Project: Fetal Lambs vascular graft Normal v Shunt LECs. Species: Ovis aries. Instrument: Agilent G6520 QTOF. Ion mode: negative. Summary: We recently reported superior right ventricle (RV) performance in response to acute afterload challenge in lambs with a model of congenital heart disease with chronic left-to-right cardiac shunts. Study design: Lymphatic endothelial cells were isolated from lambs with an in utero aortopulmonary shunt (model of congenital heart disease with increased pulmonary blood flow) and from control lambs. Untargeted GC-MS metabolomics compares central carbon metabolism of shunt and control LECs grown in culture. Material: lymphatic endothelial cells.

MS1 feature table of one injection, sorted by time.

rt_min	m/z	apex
4.85	444.948	8.2e2
4.87	323.010	1.2e3
4.87	409.206	1.0e3
4.87	412.843	9.3e2
4.90	247.054	1.5e3
4.92	397.213	1.0e3
4.93	424.839	1.1e3
4.95	285.100	1.2e3
4.95	155.946	8.3e2
4.97	230.985	1.4e3
4.97	134.875	1.0e3
4.97	330.980	1.0e3
4.98	187.005	1.5e3
5.00	396.216	1.1e3
5.00	171.102	1.0e3
5.00	361.011	9.6e2
5.00	218.927	9.4e2
5.00	409.202	8.1e2
5.02	395.197	8.3e2
5.03	194.884	1.3e3
5.03	412.831	1.1e3
5.03	794.949	9.6e2
5.03	177.043	9.6e2
5.03	156.954	9.2e2
5.03	174.955	8.7e2
5.05	196.878	8.2e2
5.07	177.037	9.5e2
5.08	188.941	1.2e3
5.08	544.964	9.0e2
5.10	187.008	1.3e3
5.10	256.899	1.2e3
5.10	295.227	1.0e3
5.10	143.019	8.1e2
5.12	201.113	1.2e3
5.12	176.988	1.0e3
5.12	365.017	8.5e2
5.13	440.851	1.1e3
5.13	299.354	9.4e2
5.17	194.936	1.5e3
5.18	395.191	1.1e3
